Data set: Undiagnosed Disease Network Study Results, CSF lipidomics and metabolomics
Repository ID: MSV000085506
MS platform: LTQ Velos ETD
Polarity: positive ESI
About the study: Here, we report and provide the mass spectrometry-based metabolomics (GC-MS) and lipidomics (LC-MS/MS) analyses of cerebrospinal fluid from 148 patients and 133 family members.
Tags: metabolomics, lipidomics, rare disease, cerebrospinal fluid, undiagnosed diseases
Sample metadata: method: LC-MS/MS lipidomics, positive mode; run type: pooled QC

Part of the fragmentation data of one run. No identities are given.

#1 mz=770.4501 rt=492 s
<masses>669.256 670.501 671.338</masses>
<heights>100 4 4</heights>

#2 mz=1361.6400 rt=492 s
<masses>691.313 692.317 693.320 1340.628</masses>
<heights>60 100 62 2</heights>

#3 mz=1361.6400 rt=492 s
<masses>691.313 692.259 693.244</masses>
<heights>62 100 60</heights>

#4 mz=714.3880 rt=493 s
<masses>181.026 245.094 283.109 313.120 339.172 369.182 383.198 557.207 613.269 614.279 669.331 670.341</masses>
<heights>7 4 7 16 2 69 2 39 100 2 76 2</heights>

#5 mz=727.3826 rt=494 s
<masses>161.101 173.815 197.948 247.831 260.803 349.398 369.182 397.268 537.137 557.204 566.735 613.269 669.331 727.379</masses>
<heights>6 5 5 5 5 5 42 5 6 18 6 81 100 9</heights>

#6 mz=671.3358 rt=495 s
<masses>181.026 182.029 245.094 283.109 284.112 313.120 314.123 315.125 369.182 370.186 371.188 557.208 558.210 559.212 613.268 614.272 615.275 671.338</masses>
<heights>22 6 7 10 9 22 21 10 56 82 45 10 43 46 7 67 100 58</heights>

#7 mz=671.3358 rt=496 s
<masses>369.161 370.152 371.160 558.165 559.174 613.449 614.281 615.149</masses>
<heights>5 7 3 7 6 16 100 98</heights>

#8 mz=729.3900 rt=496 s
<masses>669.371 670.339 671.315</masses>
<heights>19 100 48</heights>

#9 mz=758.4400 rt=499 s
<masses>669.330 670.268 671.256 672.139 698.277 699.405 722.295 741.464</masses>
<heights>33 100 48 3 2 2 2 4</heights>

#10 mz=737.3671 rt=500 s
<masses>181.026 245.093 283.109 313.120 369.182 557.207 613.268 669.331</masses>
<heights>4 2 5 10 54 30 100 93</heights>

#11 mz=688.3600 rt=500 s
<masses>118.116 125.926 133.086 144.961 184.074 294.065 328.062 405.300 466.949 505.351 595.169 596.427 615.419 639.728</masses>
<heights>13 16 39 15 100 15 13 15 18 27 17 14 15 15</heights>

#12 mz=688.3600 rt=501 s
<masses>503.268 629.107 630.144 652.146 653.321 670.303 671.290 679.654</masses>
<heights>4 15 3 2 3 6 100 43</heights>

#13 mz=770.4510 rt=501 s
<masses>610.437 653.102 653.930 668.399 669.439 695.672 702.483 710.390 711.569 712.383 713.439 725.539 727.454 734.392 738.395 752.403 753.500 761.984</masses>
<heights>5 3 3 3 100 3 4 7 7 9 4 3 4 5 12 5 6 22</heights>

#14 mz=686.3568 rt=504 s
<masses>184.073 293.197 569.403 571.407 579.742</masses>
<heights>34 22 55 100 25</heights>

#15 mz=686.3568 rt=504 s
<masses>386.334 569.305 571.460 627.393 628.236 668.651 669.321 670.538</masses>
<heights>2 4 8 6 3 11 100 3</heights>

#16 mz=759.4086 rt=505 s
<masses>189.031 241.063 242.067 245.094 246.097 301.155 371.199 372.203 401.209 402.212 693.318 694.332 701.358 702.362</masses>
<heights>5 15 3 24 9 3 3 2 100 68 3 2 7 16</heights>

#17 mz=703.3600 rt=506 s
<masses>101.060 189.031 190.035 191.036 241.063 242.066 243.068 245.094 246.097 247.099 301.157 302.160 401.209 402.212 403.215 703.364</masses>
<heights>2 23 7 2 27 16 4 47 28 8 3 2 67 100 52 2</heights>

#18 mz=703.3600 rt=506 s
<masses>189.141 241.168 245.174 246.183 371.250 372.266 401.377 402.153 403.047 646.339</masses>
<heights>3 3 4 2 2 3 74 100 16 8</heights>

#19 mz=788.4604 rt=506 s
<masses>189.031 241.062 245.093 301.157 371.198 401.208 695.317 701.358 788.453</masses>
<heights>4 9 19 3 5 100 3 12 3</heights>

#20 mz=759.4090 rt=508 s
<masses>189.031 241.062 245.094 301.156 371.197 401.208 693.317 701.358</masses>
<heights>4 10 16 3 3 100 2 13</heights>

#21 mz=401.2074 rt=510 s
<masses>188.998 241.038 245.035 301.101 345.108</masses>
<heights>31 6 100 5 5</heights>

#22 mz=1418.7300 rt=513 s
<masses>596.881 718.270 723.543 756.463 794.142 906.132 956.248 1104.525 1189.136 1244.562 1304.557 1338.512 1358.573 1359.903 1360.558 1361.549 1386.736 1395.578</masses>
<heights>53 55 77 35 27 27 38 100 53 75 99 48 33 51 49 64 95 91</heights>

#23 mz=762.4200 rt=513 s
<masses>702.523 703.357 704.308</masses>
<heights>18 100 33</heights>

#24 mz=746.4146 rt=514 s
<masses>189.031 241.062 245.094 301.156 371.198 401.208 402.212 701.358</masses>
<heights>5 12 21 3 4 100 4 10</heights>

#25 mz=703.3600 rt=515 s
<masses>101.060 189.031 190.034 241.062 242.066 243.068 245.094 246.097 247.099 301.157 302.160 401.209 402.212 403.215</masses>
<heights>2 22 6 26 15 4 47 28 7 3 3 67 100 51</heights>

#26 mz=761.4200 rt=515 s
<masses>114.902 189.029 241.062 242.064 245.094 246.098 284.273 401.209 402.212 403.214 415.114 460.217 649.628 693.317 694.325 695.322 702.361 703.371</masses>
<heights>5 9 16 5 25 14 4 83 100 30 4 6 5 12 7 9 15 11</heights>

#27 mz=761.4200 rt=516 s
<masses>701.533 702.413 703.353</masses>
<heights>11 100 47</heights>

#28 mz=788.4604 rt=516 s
<masses>92.936 93.036 96.123 127.852 132.161 192.108 209.140 229.945 241.063 245.093 263.711 291.347 401.208 476.505 616.745 616.807 701.360 705.172</masses>
<heights>3 4 3 4 3 3 4 3 13 19 4 4 100 4 3 3 12 3</heights>

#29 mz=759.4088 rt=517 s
<masses>189.031 241.062 245.094 301.154 371.197 401.208 459.212 701.358</masses>
<heights>4 11 17 3 4 100 4 11</heights>

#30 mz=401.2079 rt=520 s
<masses>188.971 241.024 244.998 301.176 345.068 383.235</masses>
<heights>29 6 100 5 5 3</heights>
